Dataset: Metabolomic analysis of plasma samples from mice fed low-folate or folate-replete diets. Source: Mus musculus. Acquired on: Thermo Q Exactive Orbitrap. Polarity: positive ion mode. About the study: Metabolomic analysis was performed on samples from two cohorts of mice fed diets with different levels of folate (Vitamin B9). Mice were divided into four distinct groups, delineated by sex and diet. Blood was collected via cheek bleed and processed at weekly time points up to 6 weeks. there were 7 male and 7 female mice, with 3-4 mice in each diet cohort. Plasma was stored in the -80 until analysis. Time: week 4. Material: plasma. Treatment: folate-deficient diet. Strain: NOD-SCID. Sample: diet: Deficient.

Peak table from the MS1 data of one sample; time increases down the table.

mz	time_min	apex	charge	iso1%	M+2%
790.620	9.14	4.0e5	-	-	-
675.137	9.14	3.6e5	-	-	-
419.080	9.14	3.5e5	-	-	-
872.848	9.14	3.4e5	-	-	-
870.417	9.14	3.3e5	-	-	-
758.216	9.14	3.2e5	-	-	-
143.019	9.14	2.9e5	-	-	-
284.080	9.14	2.7e5	-	-	-
212.014	9.14	2.6e5	-	-	-
468.082	9.14	2.5e5	-	-	-
571.165	9.14	2.5e5	-	-	-
657.128	9.14	2.2e5	-	-	-
163.060	9.14	1.7e5	-	-	-
814.628	9.16	5.4e5	1	46	-
212.106	9.16	5.3e5	-	-	-
734.569	9.16	4.3e5	-	-	-
228.098	9.16	3.9e5	-	-	-
579.151	9.16	3.3e5	-	-	-
814.687	9.16	3.1e5	-	-	-
333.098	9.16	2.8e5	-	-	-
87.511	9.16	2.6e5	-	-	-
335.095	9.16	2.4e5	-	-	-
84.396	9.16	2.3e5	-	-	-
212.109	9.16	2.1e5	-	-	-
786.657	9.16	2.1e5	-	-	-
182.081	9.16	2.1e5	-	-	-
323.095	9.18	5.1e5	-	-	-
494.080	9.18	4.4e5	-	-	-
970.252	9.18	4.2e5	-	-	-
747.744	9.18	4.2e5	-	-	-
435.057	9.18	3.9e5	-	-	-
145.050	9.18	3.9e5	-	-	-
482.134	9.18	3.8e5	-	-	-
616.176	9.18	2.9e5	-	-	-
127.039	9.18	2.8e5	-	-	-
308.091	9.18	2.3e5	-	-	-
90.066	9.18	1.9e5	-	-	-
703.573	9.20	9.4e5	-	-	-
301.074	9.20	8.8e5	-	-	-
249.144	9.20	7.5e5	-	-	-
759.213	9.20	6.8e5	-	-	-
144.066	9.20	5.1e5	-	-	-
496.340	9.20	4.5e5	-	-	-
487.090	9.20	4.0e5	-	-	-
276.074	9.20	3.6e5	-	-	-
263.069	9.20	3.3e5	-	-	-
368.136	9.20	2.9e5	-	-	-
345.077	9.20	2.5e5	-	-	-
203.043	9.20	2.4e5	-	-	-
233.113	9.20	2.2e5	-	-	-
212.178	9.20	2.0e5	-	-	-
525.375	9.20	1.9e5	-	-	-
147.068	9.22	6.5e5	-	-	-
780.550	9.22	6.4e5	-	-	-
836.609	9.22	6.1e5	1	44	-
212.087	9.22	5.1e5	-	-	-
291.118	9.22	3.5e5	-	-	-
302.134	9.22	3.5e5	-	-	-
206.048	9.22	3.3e5	-	-	-
763.594	9.22	3.0e5	-	-	-
398.059	9.22	2.0e5	-	-	-
641.068	9.24	2.9e5	-	-	-
217.999	9.24	2.8e5	-	-	-
833.586	9.24	2.1e5	-	-	-
248.170	9.24	2.0e5	-	-	-
970.476	9.26	4.0e5	-	-	-
161.092	9.26	3.6e5	-	-	-
154.100	9.26	3.4e5	-	-	-
515.189	9.26	3.0e5	-	-	-
356.111	9.26	2.7e5	-	-	-
326.132	9.26	2.3e5	-	-	-
803.231	9.28	5.2e5	-	-	-
286.151	9.28	3.1e5	-	-	-
225.123	9.28	2.3e5	-	-	-
212.176	9.28	2.1e5	-	-	-
147.028	9.30	9.6e5	-	-	-
758.830	9.30	6.8e5	-	-	-
315.115	9.30	6.0e5	-	-	-
147.085	9.30	4.8e5	-	-	-
315.127	9.30	4.0e5	-	-	-
988.922	9.30	4.0e5	-	-	-
147.065	9.30	3.4e5	-	-	-
853.308	9.30	2.9e5	-	-	-
130.060	9.30	2.8e5	-	-	-
130.068	9.30	2.0e5	-	-	-
110.027	9.31	6.4e5	-	-	-
172.080	9.31	5.9e5	-	-	-
147.060	9.31	2.5e5	-	-	-
147.089	9.31	2.3e5	-	-	-
316.055	9.33	4.7e5	-	-	-
890.130	9.33	3.1e5	-	-	-
358.164	9.35	8.4e5	-	-	-
970.587	9.35	3.4e5	-	-	-
910.195	9.35	3.0e5	-	-	-
112.039	9.35	2.6e5	-	-	-
441.070	9.35	2.0e5	-	-	-
173.092	9.37	5.5e5	-	-	-
177.123	9.37	4.6e5	-	-	-
484.107	9.37	3.0e5	-	-	-
419.087	9.37	3.0e5	-	-	-
316.982	9.37	2.6e5	-	-	-
294.060	9.37	2.3e5	-	-	-
80.049	9.37	2.0e5	-	-	-
127.020	9.37	1.8e5	-	-	-
293.145	9.39	9.6e5	-	-	-
873.278	9.39	8.3e5	-	-	-
860.997	9.39	4.5e5	-	-	-
787.664	9.39	4.4e5	-	-	-
147.087	9.39	4.1e5	-	-	-
85.052	9.39	3.6e5	-	-	-
225.054	9.39	3.1e5	-	-	-
904.590	9.39	2.9e5	-	-	-
544.103	9.39	2.8e5	-	-	-
294.073	9.39	2.7e5	-	-	-
207.124	9.39	1.8e5	-	-	-
522.121	9.41	8.2e5	-	-	-
130.058	9.41	5.2e5	-	-	-
420.015	9.41	4.1e5	-	-	-
165.114	9.41	3.4e5	-	-	-
433.331	9.41	3.4e5	-	-	-
127.087	9.41	2.7e5	-	-	-
397.105	9.41	2.6e5	-	-	-
105.954	9.41	2.0e5	-	-	-
212.105	9.43	3.3e5	-	-	-
155.107	9.43	3.1e5	-	-	-
647.134	9.43	2.8e5	-	-	-
327.008	9.43	2.4e5	-	-	-
140.118	9.43	1.7e5	-	-	-
130.090	9.45	6.1e5	-	-	-
795.058	9.45	3.4e5	-	-	-
192.168	9.45	3.3e5	-	-	-
152.128	9.45	2.5e5	-	-	-
136.022	9.45	2.5e5	-	-	-
253.033	9.45	2.1e5	-	-	-
398.033	9.47	8.2e5	-	-	-
167.049	9.47	6.5e5	-	-	-
108.011	9.47	6.1e5	-	-	-
121.966	9.47	4.0e5	-	-	-
103.955	9.47	3.8e5	-	-	-
173.154	9.47	1.7e5	-	-	-
501.066	9.49	6.7e5	-	-	-
338.155	9.49	4.6e5	-	-	-
626.080	9.49	4.4e5	-	-	-
803.468	9.49	4.1e5	-	-	-
376.051	9.49	3.9e5	-	-	-
853.368	9.49	3.9e5	-	-	-
127.022	9.49	3.3e5	-	-	-
109.101	9.49	1.8e5	-	-	-
87.055	9.51	6.0e5	-	-	-
525.044	9.51	2.2e5	-	-	-
751.094	9.51	2.1e5	-	-	-
360.150	9.51	1.8e5	-	-	-
231.124	9.51	1.2e5	-	-	-
365.105	9.53	4.8e5	-	-	-
116.034	9.53	3.3e5	-	-	-
145.986	9.53	2.5e5	-	-	-
217.999	9.53	2.2e5	-	-	-
648.062	9.53	2.1e5	-	-	-
988.701	9.53	1.5e5	-	-	-
219.134	9.55	5.9e5	-	-	-
212.105	9.55	4.6e5	-	-	-
273.018	9.55	4.1e5	-	-	-
268.103	9.55	2.6e5	-	-	-
790.620	9.55	2.0e5	-	-	-
212.013	9.55	1.9e5	-	-	-
84.509	9.55	1.7e5	-	-	-
193.134	9.55	1.5e5	-	-	-
152.047	9.57	3.4e5	-	-	-
259.025	9.57	3.3e5	-	-	-
385.003	9.57	1.7e5	-	-	-
307.026	9.59	3.0e5	-	-	-
295.096	9.59	3.0e5	-	-	-
756.550	9.59	2.0e5	-	-	-
627.534	9.59	1.9e5	-	-	-
185.960	9.59	1.3e5	-	-	-
268.036	9.59	1.3e5	-	-	-
109.076	9.59	1.3e5	-	-	-
169.986	9.61	9.9e5	-	-	-
288.119	9.61	2.5e5	-	-	-
781.554	9.61	2.4e5	-	-	-
988.812	9.61	2.0e5	-	-	-
87.044	9.61	1.5e5	-	-	-
226.116	9.63	3.9e5	-	-	-
100.076	9.63	3.3e5	-	-	-
803.173	9.63	2.2e5	-	-	-
400.244	9.63	2.0e5	-	-	-
261.023	9.63	1.9e5	-	-	-
234.145	9.63	1.5e5	-	-	-
125.076	9.63	1.4e5	-	-	-
205.086	9.63	1.1e5	-	-	-
104.071	9.64	8.3e5	-	-	-
242.125	9.64	3.6e5	-	-	-
86.060	9.64	2.8e5	-	-	-
280.092	9.64	1.7e5	-	-	-
317.095	9.64	1.2e5	-	-	-
119.090	9.64	1.2e5	-	-	-
125.090	9.64	1.1e5	-	-	-
172.061	9.64	1.0e5	-	-	-
190.071	9.66	3.2e5	-	-	-
213.123	9.66	2.3e5	-	-	-
